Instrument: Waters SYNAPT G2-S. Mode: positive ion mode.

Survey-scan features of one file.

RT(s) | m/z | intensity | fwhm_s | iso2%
316 | 126.980 | 9.4e1 | 7 | -
317 | 114.085 | 2.8e2 | 5 | -
317 | 135.985 | 1.2e2 | 11 | -
317 | 368.274 | 7.3e1 | 7 | -
317 | 126.965 | 2.9e2 | 15 | -
317 | 367.267 | 1.0e2 | 7 | -
318 | 170.090 | 2.6e2 | 3 | -
318 | 181.104 | 2.2e2 | 9 | -
318 | 174.143 | 3.9e2 | 2 | -
318 | 301.075 | 3.1e2 | 6 | -
318 | 214.137 | 1.7e2 | 5 | -
319 | 214.915 | 4.2e2 | 16 | -
319 | 192.139 | 1.5e2 | 6 | -
319 | 117.928 | 1.2e2 | 4 | -
319 | 200.141 | 4.6e2 | 7 | -
319 | 138.981 | 1.1e2 | 11 | -
320 | 173.042 | 3.0e2 | 8 | -
320 | 166.953 | 1.9e2 | 17 | -
320 | 131.921 | 1.8e2 | 4 | -
320 | 230.887 | 3.4e2 | 34 | -
320 | 190.931 | 2.7e2 | 5 | -
320 | 115.000 | 2.4e2 | 4 | -
320 | 155.114 | 1.7e2 | 3 | -
321 | 317.052 | 1.4e2 | 3 | -
321 | 140.956 | 1.3e2 | 4 | -
321 | 213.156 | 1.1e2 | 4 | -
321 | 179.910 | 9.9e1 | 4 | -
321 | 182.956 | 4.0e2 | 5 | -
321 | 194.115 | 3.5e2 | 6 | -
321 | 197.125 | 3.0e2 | 7 | -
321 | 218.927 | 2.3e2 | 4 | -
321 | 138.966 | 2.2e2 | 4 | -
322 | 192.936 | 2.5e2 | 5 | -
322 | 284.205 | 2.2e2 | 5 | -
322 | 130.000 | 2.0e2 | 6 | -
322 | 189.016 | 1.8e2 | 7 | -
322 | 103.949 | 1.6e2 | 5 | -
322 | 197.122 | 1.8e2 | 4 | -
323 | 142.961 | 3.6e2 | 5 | -
323 | 281.098 | 1.7e2 | 7 | -
